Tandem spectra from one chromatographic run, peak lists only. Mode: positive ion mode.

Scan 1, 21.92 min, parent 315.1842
86.9632, 483 | 87.8885, 202 | 88.9324, 828 | 90.0923, 185 | 90.9388, 358 | 91.9612, 252 | 103.0335, 999 | 103.9270, 526 | 133.1623, 252 | 147.9634, 137 | 149.9016, 140 | 194.9026, 155 | 221.0970, 155 | 255.0356, 235

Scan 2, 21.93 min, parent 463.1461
90.8830, 126 | 149.0938, 91 | 149.9101, 73 | 162.8829, 47 | 168.0025, 53 | 187.0258, 85 | 225.1887, 73 | 225.9666, 104 | 340.8564, 100 | 341.9171, 400 | 358.4221, 118 | 359.2745, 303 | 359.9906, 999 | 362.0119, 86

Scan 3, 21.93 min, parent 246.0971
123.0401, 263 | 125.9332, 839 | 136.8285, 294 | 140.0249, 386 | 140.9907, 545 | 147.1592, 269 | 153.9536, 349 | 154.9232, 438 | 167.8568, 999 | 181.9765, 518 | 186.0458, 282 | 193.0232, 276 | 199.9191, 285 | 214.0304, 264

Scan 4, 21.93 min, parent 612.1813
72.9484, 159 | 149.0240, 213 | 222.1207, 277 | 241.0354, 204 | 284.9343, 470 | 287.0228, 405 | 299.0577, 263 | 301.1761, 384 | 342.8985, 158 | 354.9859, 356 | 355.9465, 230 | 357.0587, 999 | 402.8865, 178 | 420.9707, 283

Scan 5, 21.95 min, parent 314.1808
74.0247, 62 | 86.9407, 279 | 88.9433, 553 | 90.9553, 234 | 91.9819, 147 | 102.9460, 999 | 130.9313, 254 | 132.9491, 275 | 146.9163, 67 | 148.9554, 150 | 150.0120, 96 | 151.9323, 32 | 174.9836, 115 | 177.0745, 35

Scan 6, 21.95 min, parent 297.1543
58.9051, 108 | 86.9280, 364 | 89.0138, 458 | 102.9231, 999 | 121.1263, 131 | 131.0357, 99 | 133.1274, 187 | 162.9438, 108 | 175.1530, 116 | 192.1156, 103 | 203.0268, 173 | 234.0311, 109 | 265.0061, 387 | 279.1378, 117

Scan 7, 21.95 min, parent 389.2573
86.9353, 43 | 88.9233, 999 | 89.9827, 247 | 128.9560, 60 | 130.0006, 41 | 133.0304, 643 | 133.9043, 353 | 146.9599, 72 | 178.0087, 123 | 197.0203, 36 | 226.9971, 36 | 287.0938, 44 | 293.1200, 38 | 357.2577, 39

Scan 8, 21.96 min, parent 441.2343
69.8869, 389 | 71.9893, 126 | 86.0823, 102 | 98.1211, 62 | 116.0316, 72 | 169.0226, 362 | 185.0577, 115 | 197.1307, 222 | 213.0279, 334 | 229.1627, 64 | 232.0051, 60 | 245.0108, 515 | 326.1711, 60 | 342.0543, 999

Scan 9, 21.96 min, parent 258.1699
111.0044, 374 | 112.9221, 999 | 121.0183, 140 | 122.9479, 58 | 135.0110, 56 | 145.1555, 57 | 149.0226, 105 | 159.0897, 91 | 177.0386, 228 | 187.1552, 47 | 193.0832, 57 | 195.0634, 91 | 205.0191, 256 | 223.0447, 535

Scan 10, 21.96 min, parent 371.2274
57.0300, 123 | 71.0471, 141 | 88.9344, 999 | 100.0008, 118 | 100.8772, 423 | 111.0076, 839 | 128.9438, 793 | 133.0235, 457 | 143.1279, 166 | 147.0816, 774 | 176.9382, 171 | 190.7990, 264 | 255.1678, 123 | 285.0129, 493

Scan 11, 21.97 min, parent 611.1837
221.1424, 604 | 222.0423, 426 | 239.0485, 192 | 266.8949, 176 | 284.8487, 854 | 285.9289, 729 | 298.8092, 436 | 299.8246, 302 | 306.6745, 160 | 354.9559, 971 | 356.0608, 999 | 365.8865, 158 | 401.8281, 159 | 436.8878, 167

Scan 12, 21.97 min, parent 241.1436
80.9241, 540 | 104.9871, 506 | 112.9711, 699 | 121.0634, 980 | 135.0001, 700 | 138.9865, 741 | 149.0272, 810 | 159.0845, 519 | 165.0121, 530 | 177.0081, 999 | 181.0476, 878 | 194.9155, 515 | 208.9974, 579 | 222.9652, 636

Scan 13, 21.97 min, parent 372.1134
72.8754, 117 | 80.8963, 254 | 96.9367, 999 | 99.9585, 115 | 112.9766, 91 | 114.9853, 786 | 124.9728, 326 | 129.0439, 155 | 143.0005, 237 | 161.0040, 235 | 189.0018, 184 | 207.0221, 100 | 226.8873, 106 | 254.9507, 89

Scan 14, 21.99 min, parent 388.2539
88.9374, 999 | 128.9608, 36 | 132.9518, 789 | 176.9646, 105

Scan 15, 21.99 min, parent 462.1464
72.9757, 132 | 90.9599, 106 | 148.9116, 268 | 166.9384, 96 | 222.9573, 33 | 224.9798, 95 | 285.0275, 32 | 324.8849, 117 | 340.9318, 415 | 342.9792, 45 | 358.8326, 999 | 359.6801, 39 | 360.8066, 40 | 428.9914, 34

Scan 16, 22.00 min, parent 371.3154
56.9362, 79 | 71.0379, 159 | 88.9564, 934 | 100.9751, 478 | 111.0524, 999 | 128.9270, 542 | 133.0462, 744 | 147.0535, 495 | 157.0191, 85 | 178.9800, 90 | 212.9693, 83 | 268.2399, 99 | 293.0490, 86 | 312.2474, 96

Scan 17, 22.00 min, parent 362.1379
70.0292, 257 | 85.9861, 284 | 87.9907, 105 | 103.9097, 198 | 131.9614, 73 | 141.0012, 139 | 156.0629, 189 | 181.0679, 69 | 183.1536, 100 | 184.9997, 207 | 201.0724, 999 | 203.0610, 157 | 212.1182, 103 | 231.0642, 627

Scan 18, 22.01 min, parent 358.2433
70.0477, 236 | 85.9870, 546 | 89.0957, 999 | 103.0157, 575 | 109.9214, 149 | 116.0662, 752 | 133.0808, 452 | 147.0302, 323 | 197.0728, 221 | 215.1287, 242 | 221.1043, 161 | 227.0740, 258 | 243.1646, 245 | 256.0464, 156

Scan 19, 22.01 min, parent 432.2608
89.0372, 82 | 99.0094, 86 | 103.0201, 55 | 115.0214, 999 | 132.8622, 190 | 148.0091, 51 | 158.1134, 82 | 158.9004, 616 | 184.1411, 98 | 203.0727, 257 | 212.0288, 80 | 248.0080, 50 | 285.8853, 80 | 312.2222, 56

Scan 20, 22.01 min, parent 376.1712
69.9527, 303 | 83.9213, 109 | 85.9231, 467 | 104.0183, 142 | 132.0034, 497 | 180.8930, 383 | 198.9974, 343 | 200.9871, 171 | 212.2696, 141 | 227.0008, 252 | 229.0931, 118 | 245.0169, 999 | 247.0567, 105 | 358.0306, 99

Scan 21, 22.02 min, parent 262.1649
56.9078, 242 | 80.9122, 99 | 84.9937, 84 | 88.0623, 91 | 99.0515, 999 | 107.0805, 98 | 108.8952, 213 | 110.9712, 113 | 113.0575, 580 | 120.9156, 81 | 125.0332, 87 | 126.9860, 688 | 139.0273, 96 | 150.9606, 95

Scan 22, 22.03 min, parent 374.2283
84.8887, 95 | 85.8979, 999 | 86.8782, 138 | 123.0555, 83 | 128.9436, 237 | 132.0524, 103 | 141.0765, 112 | 160.0772, 556 | 170.2217, 87 | 197.1087, 613 | 199.1386, 198 | 215.1348, 673 | 230.1875, 94 | 341.8836, 126

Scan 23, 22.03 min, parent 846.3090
90.9199, 85 | 96.9838, 167 | 127.0118, 375 | 144.8883, 999 | 163.0298, 254 | 272.0242, 68 | 324.9258, 158 | 327.1370, 54 | 350.9817, 33 | 381.8779, 44 | 450.2556, 66

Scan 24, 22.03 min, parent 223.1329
93.0607, 164 | 104.9551, 170 | 107.0442, 270 | 108.9580, 140 | 118.9834, 158 | 121.0032, 380 | 134.9713, 503 | 145.0829, 226 | 146.8881, 286 | 148.9916, 999 | 159.0836, 381 | 162.9328, 484 | 176.8395, 149 | 205.0663, 201

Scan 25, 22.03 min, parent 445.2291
69.9422, 683 | 102.0618, 419 | 156.9713, 999 | 185.0143, 630 | 197.1513, 533 | 199.0893, 820 | 201.1119, 661 | 217.0837, 546 | 226.9878, 984 | 243.0210, 648 | 313.9870, 348 | 324.9453, 442 | 358.1479, 593 | 359.0219, 604

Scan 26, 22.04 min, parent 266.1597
56.9168, 83 | 58.9244, 120 | 70.8977, 55 | 97.0375, 85 | 98.9817, 80 | 100.8901, 140 | 113.0328, 41 | 116.9896, 43 | 121.0047, 74 | 122.9994, 325 | 150.0112, 999 | 206.0664, 48 | 233.9530, 32

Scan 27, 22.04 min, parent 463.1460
72.9763, 186 | 90.9247, 177 | 149.0623, 286 | 166.9767, 161 | 215.0770, 72 | 222.9459, 80 | 225.0949, 56 | 230.1350, 57 | 277.2899, 60 | 341.0117, 207 | 341.9369, 467 | 358.8372, 354 | 359.8782, 999 | 445.1631, 62

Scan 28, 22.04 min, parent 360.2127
69.9690, 122 | 85.9698, 999 | 87.9800, 202 | 100.0069, 118 | 105.0365, 166 | 116.0376, 204 | 156.0136, 164 | 162.9964, 270 | 183.0690, 188 | 199.1656, 111 | 201.0084, 894 | 209.0617, 134 | 217.0792, 202 | 328.1328, 140

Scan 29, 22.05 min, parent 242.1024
100.1125, 46 | 142.1095, 999 | 184.1700, 259 | 186.1822, 635 | 196.0471, 37

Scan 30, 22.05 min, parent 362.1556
69.9194, 147 | 86.0448, 314 | 87.9430, 61 | 100.0270, 78 | 104.0369, 133 | 140.9582, 190 | 155.9947, 187 | 181.1922, 50 | 183.0304, 122 | 184.9684, 175 | 201.0191, 999 | 231.0595, 481 | 298.1407, 68 | 316.0205, 50

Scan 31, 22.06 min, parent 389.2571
88.9720, 999 | 89.9776, 333 | 100.9645, 40 | 112.9432, 56 | 129.0631, 38 | 130.0955, 46 | 133.0088, 598 | 134.0050, 320 | 176.9441, 51 | 178.0427, 89 | 226.0186, 36

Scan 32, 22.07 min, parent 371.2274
70.9347, 159 | 72.0615, 87 | 88.9564, 999 | 101.0446, 490 | 111.0060, 567 | 128.9540, 798 | 133.0468, 325 | 143.1356, 120 | 146.8735, 303 | 176.8097, 93 | 220.9536, 133 | 284.8839, 121 | 324.9748, 148 | 339.0192, 83

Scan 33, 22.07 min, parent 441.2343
71.8864, 80 | 85.9654, 169 | 97.9898, 67 | 115.9814, 175 | 169.0123, 391 | 185.1612, 127 | 196.9620, 470 | 213.0598, 437 | 229.1015, 65 | 244.9952, 491 | 326.1920, 121 | 328.2356, 93 | 342.0991, 999 | 343.8055, 81

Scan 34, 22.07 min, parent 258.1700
94.8995, 62 | 111.0101, 257 | 112.9514, 999 | 120.9937, 182 | 123.1450, 58 | 135.0425, 61 | 149.0020, 116 | 159.1229, 62 | 163.0558, 42 | 177.0577, 163 | 187.0523, 48 | 195.1087, 46 | 205.0970, 192 | 223.1044, 529

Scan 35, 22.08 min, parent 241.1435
83.0316, 404 | 106.9735, 534 | 121.0905, 938 | 122.9562, 489 | 130.9439, 475 | 136.9373, 507 | 148.9523, 999 | 159.0919, 578 | 177.0437, 734 | 179.0678, 446 | 181.0125, 561 | 195.0450, 466 | 205.1937, 508 | 209.1365, 898

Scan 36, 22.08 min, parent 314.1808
74.0860, 249 | 87.0064, 152 | 89.0031, 335 | 90.8835, 999 | 91.9845, 610 | 102.9711, 596 | 121.0167, 121 | 131.0443, 117 | 133.0710, 192 | 148.8853, 709 | 150.0786, 454 | 151.9957, 114 | 250.9714, 117 | 314.1779, 282

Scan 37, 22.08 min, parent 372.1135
68.9559, 74 | 80.9038, 239 | 88.9499, 138 | 96.9749, 798 | 115.0092, 999 | 125.0447, 320 | 142.9843, 275 | 160.9254, 195 | 189.0188, 217 | 267.0358, 75 | 281.8937, 73 | 318.9396, 95 | 337.1250, 100 | 340.2672, 80

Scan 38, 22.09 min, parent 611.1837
73.0128, 156 | 91.0086, 177 | 91.9852, 136 | 221.0625, 296 | 221.8923, 279 | 238.9405, 267 | 239.8528, 178 | 285.1669, 560 | 286.1471, 370 | 298.9068, 360 | 299.9258, 201 | 345.7360, 155 | 355.1080, 400 | 356.0888, 999

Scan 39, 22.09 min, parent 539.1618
132.9168, 216 | 133.9551, 218 | 151.1410, 299 | 224.0342, 224 | 280.8920, 374 | 283.0146, 443 | 284.0554, 901 | 298.8097, 481 | 300.0676, 999 | 300.9430, 792 | 301.9107, 727 | 345.9838, 298 | 346.9811, 313 | 347.9239, 348

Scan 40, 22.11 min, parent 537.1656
149.0905, 314 | 149.9764, 130 | 166.8773, 217 | 221.0147, 88 | 224.0213, 84 | 280.9742, 466 | 282.0464, 607 | 298.9406, 887 | 299.9570, 999 | 344.9415, 151 | 345.9674, 258 | 358.8052, 137 | 359.8528, 233 | 416.0379, 215

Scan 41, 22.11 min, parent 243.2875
101.0579, 79 | 104.9536, 75 | 109.0448, 67 | 119.0602, 72 | 130.0645, 47 | 131.0379, 52 | 142.0710, 794 | 143.1006, 999 | 164.9905, 79 | 184.1974, 100 | 185.0898, 313 | 186.2242, 300 | 187.1538, 728 | 197.0432, 66

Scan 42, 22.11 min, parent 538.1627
132.9165, 304 | 149.0183, 450 | 150.8708, 142 | 167.0204, 177 | 223.0074, 159 | 280.9884, 473 | 282.0258, 211 | 283.0150, 501 | 298.8988, 882 | 299.8556, 441 | 300.9017, 999 | 346.9749, 326 | 360.8359, 159 | 417.0175, 262

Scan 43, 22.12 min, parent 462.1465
72.9457, 99 | 149.0200, 202 | 166.8395, 111 | 224.9192, 82 | 274.9599, 37 | 284.9844, 46 | 324.9758, 97 | 340.9730, 527 | 342.9423, 76 | 358.8730, 999 | 429.1707, 55

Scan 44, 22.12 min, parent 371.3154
56.9405, 106 | 71.0153, 312 | 89.0116, 298 | 100.9982, 773 | 110.9375, 683 | 128.9437, 999 | 133.0558, 182 | 143.0073, 187 | 146.8560, 550 | 255.0498, 104 | 278.8741, 105 | 285.0047, 265 | 293.0776, 116 | 297.1517, 138

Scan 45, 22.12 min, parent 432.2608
71.0911, 207 | 98.8817, 229 | 114.9482, 999 | 132.9598, 214 | 150.1420, 132 | 158.9549, 747 | 183.9418, 196 | 198.9534, 161 | 203.0904, 372 | 217.0726, 180 | 218.2104, 151 | 318.2707, 174 | 328.2724, 151 | 368.1308, 148

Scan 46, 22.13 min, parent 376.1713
69.9654, 311 | 85.9641, 928 | 101.9160, 281 | 128.0385, 270 | 132.0883, 574 | 180.8807, 577 | 183.0870, 175 | 186.9479, 181 | 199.0058, 598 | 201.1003, 367 | 217.0905, 281 | 227.1205, 370 | 245.0065, 999 | 247.1036, 382

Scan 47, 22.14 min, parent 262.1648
56.8915, 321 | 80.9736, 159 | 94.9975, 99 | 98.9546, 999 | 106.9929, 130 | 109.0994, 278 | 110.9146, 225 | 112.9783, 626 | 121.0018, 98 | 126.9466, 704 | 135.0227, 75 | 139.0180, 75 | 154.0285, 99 | 229.9327, 86

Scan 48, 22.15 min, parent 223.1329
81.0003, 174 | 93.0002, 184 | 104.9999, 133 | 107.0176, 177 | 109.0658, 148 | 118.9511, 235 | 120.8808, 384 | 134.9555, 286 | 147.0300, 222 | 149.0650, 999 | 159.0052, 147 | 163.0096, 291 | 177.0331, 230 | 208.9874, 135

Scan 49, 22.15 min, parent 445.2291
69.9594, 674 | 86.0288, 408 | 157.0098, 919 | 183.1041, 422 | 185.1320, 575 | 197.1213, 445 | 199.0320, 665 | 201.0928, 644 | 226.8959, 999 | 245.1912, 401 | 342.9227, 406 | 358.2090, 519 | 359.0181, 693 | 445.2227, 329

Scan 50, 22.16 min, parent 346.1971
71.9407, 177 | 83.9753, 35 | 85.9460, 230 | 88.1221, 53 | 100.1387, 53 | 102.0409, 54 | 127.0022, 101 | 131.9548, 106 | 142.0699, 100 | 169.0999, 91 | 185.1483, 40 | 187.0406, 999 | 199.0871, 38 | 215.1604, 45

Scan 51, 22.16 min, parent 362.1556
70.0401, 102 | 85.9237, 218 | 87.9759, 74 | 104.0858, 37 | 116.0910, 54 | 141.0403, 190 | 155.9811, 164 | 183.0035, 127 | 201.0245, 999 | 203.0823, 34 | 231.0663, 178 | 272.0049, 32 | 330.0946, 68 | 345.3154, 66

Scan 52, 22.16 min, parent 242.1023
93.0196, 31 | 100.0589, 65 | 130.0343, 71 | 142.0966, 999 | 184.1769, 246 | 186.1848, 624 | 195.9969, 62

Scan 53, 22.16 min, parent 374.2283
85.9919, 895 | 87.8869, 195 | 101.9527, 243 | 129.1720, 222 | 130.0148, 387 | 132.0786, 303 | 147.9644, 183 | 160.0671, 378 | 177.0703, 264 | 195.1745, 196 | 197.0965, 675 | 199.2199, 317 | 215.1266, 999 | 274.0786, 186

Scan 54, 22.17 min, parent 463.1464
90.9940, 195 | 148.9212, 204 | 149.8741, 206 | 167.0290, 89 | 224.9884, 244 | 226.0645, 168 | 238.9477, 106 | 306.6896, 105 | 325.9550, 130 | 341.0023, 143 | 341.9881, 680 | 358.9616, 758 | 360.0000, 999 | 430.1658, 111

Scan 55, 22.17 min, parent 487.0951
101.0929, 268 | 128.9965, 141 | 139.9453, 999 | 167.9047, 608 | 214.8776, 431 | 241.0708, 136 | 242.9818, 919 | 280.1335, 323 | 284.8256, 151 | 298.2742, 153 | 351.0240, 187 | 366.8826, 164 | 373.1549, 170 | 381.1771, 444

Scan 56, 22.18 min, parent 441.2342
69.8959, 454 | 71.9768, 143 | 86.0236, 86 | 116.0239, 148 | 169.0076, 347 | 180.9252, 70 | 185.0426, 73 | 196.1445, 52 | 197.0190, 344 | 213.1141, 297 | 229.0228, 59 | 244.9940, 631 | 326.1497, 87 | 342.1013, 999

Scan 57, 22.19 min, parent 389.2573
84.0273, 455 | 88.9689, 999 | 89.9440, 453 | 110.9306, 110 | 128.9220, 488 | 130.9220, 114 | 132.8941, 649 | 134.1084, 429 | 146.9426, 149 | 177.0577, 151 | 191.0343, 148 | 226.2350, 125 | 227.1355, 183 | 284.8816, 168

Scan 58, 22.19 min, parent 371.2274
56.9171, 186 | 88.9133, 250 | 101.0221, 297 | 111.0622, 483 | 128.8977, 999 | 146.9690, 299 | 169.0746, 132 | 183.8777, 98 | 190.9366, 108 | 268.2490, 117 | 284.9307, 126 | 286.1923, 147 | 353.1747, 135 | 354.0693, 120

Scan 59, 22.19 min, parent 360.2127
85.8937, 245 | 87.9706, 35 | 100.0386, 34 | 116.0287, 34 | 131.9914, 44 | 141.0013, 92 | 156.0503, 132 | 163.0066, 78 | 183.0724, 96 | 184.0836, 39 | 201.0425, 999

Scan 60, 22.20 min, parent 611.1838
149.0283, 196 | 167.9234, 115 | 221.0567, 454 | 221.9997, 307 | 238.9838, 185 | 281.0612, 278 | 284.8473, 552 | 286.0677, 738 | 298.9608, 334 | 299.9980, 148 | 341.2657, 130 | 355.0264, 667 | 355.9540, 999 | 430.0399, 99

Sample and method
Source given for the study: grassland soil
MS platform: Orbitrap Fusion
Study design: Water extract of grassland soil from a prairie biological station was analysed by LC-MS as a tutorial dataset.
Preparation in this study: Soil extracted with water; analysed by LC-MS on an Orbitrap Fusion.
Run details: setting: prairie grassland; material: soil; method: Orbitrap Fusion; extract: water
Project: Konza Prairie soil LCMS analysis
Keywords: soil, metals, grassland
